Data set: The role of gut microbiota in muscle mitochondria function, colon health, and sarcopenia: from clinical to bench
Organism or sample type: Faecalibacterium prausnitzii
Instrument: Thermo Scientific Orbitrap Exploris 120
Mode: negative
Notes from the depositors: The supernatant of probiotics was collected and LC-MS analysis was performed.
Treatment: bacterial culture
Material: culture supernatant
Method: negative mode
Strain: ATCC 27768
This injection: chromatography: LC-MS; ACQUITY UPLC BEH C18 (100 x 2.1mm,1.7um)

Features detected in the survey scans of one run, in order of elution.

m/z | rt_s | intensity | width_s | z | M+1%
397.0 | 186 | 1.3e5 | 3 | - | -
701.9 | 186 | 2.5e6 | 2 | 1 | 20
228.1 | 186 | 2.1e6 | 4 | - | -
746.9 | 186 | 1.8e6 | 3 | 1 | 20
842.8 | 186 | 1.6e6 | 3 | 1 | 31
310.0 | 186 | 1.4e6 | 3 | - | -
799.9 | 186 | 1.3e6 | 2 | - | -
605.9 | 186 | 1.2e6 | 3 | 1 | 11
844.8 | 186 | 1.2e6 | 3 | - | -
703.9 | 186 | 1.0e6 | 2 | - | -
836.4 | 186 | 9.6e5 | 5 | 1 | 58
140.0 | 186 | 8.6e5 | 5 | - | -
310.9 | 186 | 7.2e5 | 5 | - | -
686.8 | 186 | 7.1e5 | 3 | 1 | 29
784.8 | 186 | 6.9e5 | 3 | - | -
940.8 | 186 | 6.4e5 | 3 | 1 | 25
801.9 | 186 | 6.3e5 | 2 | - | -
897.9 | 186 | 5.4e5 | 2 | - | -
342.1 | 186 | 5.4e5 | 3 | - | -
588.8 | 186 | 5.1e5 | 5 | - | -
463.0 | 186 | 4.7e5 | 3 | - | -
882.8 | 186 | 4.7e5 | 3 | - | -
899.9 | 186 | 4.6e5 | 5 | - | -
942.8 | 186 | 4.3e5 | 3 | - | -
688.8 | 186 | 4.3e5 | 4 | - | -
335.9 | 186 | 4.2e5 | 3 | - | -
269.1 | 186 | 4.0e5 | 3 | - | -
874.4 | 186 | 4.0e5 | 4 | 1 | 24
538.1 | 186 | 3.7e5 | 2 | - | -
71.9 | 186 | 3.6e5 | 3 | - | -
481.1 | 186 | 3.6e5 | 4 | - | -
786.8 | 186 | 3.5e5 | 3 | - | -
846.8 | 186 | 3.2e5 | 3 | - | -
1040.8 | 186 | 2.9e5 | 3 | - | -
434.1 | 186 | 2.8e5 | 16 | - | -
590.9 | 186 | 2.7e5 | 3 | - | -
436.9 | 186 | 2.6e5 | 3 | - | -
1038.8 | 186 | 2.6e5 | 3 | - | -
132.0 | 186 | 2.3e5 | 5 | - | -
675.4 | 186 | 2.3e5 | 3 | - | -
982.7 | 186 | 2.1e5 | 3 | - | -
812.4 | 186 | 1.9e5 | 5 | - | -
531.9 | 186 | 1.9e5 | 3 | - | -
758.9 | 186 | 1.8e5 | 4 | - | -
338.9 | 186 | 1.8e5 | 4 | - | -
184.1 | 188 | 5.3e5 | 3 | - | -
630.3 | 188 | 2.9e5 | 5 | - | -
372.1 | 188 | 1.4e5 | 5 | - | -
284.2 | 189 | 1.0e6 | 4 | - | -
297.0 | 189 | 8.6e5 | 3 | - | -
787.3 | 189 | 8.2e5 | 7 | 1 | 43
237.0 | 189 | 6.8e5 | 4 | - | -
328.1 | 189 | 6.0e5 | 3 | - | -
335.0 | 189 | 5.1e5 | 4 | - | -
382.1 | 189 | 2.7e5 | 5 | - | -
275.1 | 189 | 2.4e5 | 3 | - | -
294.9 | 189 | 1.6e5 | 3 | - | -
277.0 | 190 | 9.3e5 | 2 | - | -
354.2 | 190 | 9.0e5 | 3 | - | -
217.0 | 190 | 6.9e5 | 2 | - | -
475.2 | 190 | 6.2e5 | 3 | - | -
364.2 | 190 | 4.5e5 | 6 | - | -
320.2 | 190 | 2.8e5 | 3 | - | -
314.2 | 190 | 2.7e5 | 4 | - | -
368.2 | 190 | 2.1e5 | 5 | - | -
145.1 | 190 | 1.8e6 | 3 | - | -
435.2 | 190 | 1.1e6 | 3 | 1 | 21
247.1 | 190 | 5.9e5 | 3 | - | -
299.1 | 190 | 5.8e5 | 3 | - | -
633.3 | 191 | 2.4e6 | 5 | 1 | 32
426.2 | 191 | 2.3e6 | 3 | 1 | 25
241.1 | 191 | 2.1e6 | 3 | 1 | 26
355.2 | 191 | 1.6e6 | 5 | - | -
349.2 | 191 | 1.6e6 | 5 | 1 | 15
331.2 | 191 | 1.6e6 | 5 | 1 | 11
503.2 | 191 | 1.2e6 | 3 | 1 | 24
544.2 | 191 | 1.2e6 | 3 | - | -
207.1 | 191 | 8.7e5 | 5 | - | -
338.2 | 191 | 8.5e5 | 4 | - | -
342.2 | 191 | 7.9e5 | 4 | - | -
287.1 | 191 | 7.8e5 | 3 | - | -
484.2 | 191 | 7.6e5 | 3 | 1 | 20
133.1 | 191 | 6.0e5 | 3 | - | -
610.3 | 191 | 5.2e5 | 2 | - | -
121.0 | 191 | 5.1e5 | 5 | - | -
645.4 | 191 | 4.6e5 | 4 | 1 | 46
579.8 | 191 | 4.5e5 | 3 | - | -
686.3 | 191 | 4.3e5 | 3 | - | -
610.8 | 191 | 3.9e5 | 3 | - | -
482.3 | 191 | 2.7e5 | 3 | - | -
249.1 | 191 | 2.6e5 | 3 | - | -
357.1 | 191 | 2.5e5 | 2 | - | -
600.3 | 191 | 2.1e5 | 3 | - | -
608.3 | 191 | 2.1e5 | 4 | - | -
468.3 | 191 | 2.0e5 | 4 | - | -
855.5 | 191 | 2.0e5 | 2 | - | -
83.0 | 191 | 1.8e5 | 8 | - | -
789.3 | 191 | 1.8e5 | 5 | - | -
378.2 | 192 | 2.6e6 | 3 | - | -
214.1 | 192 | 2.4e6 | 3 | - | -
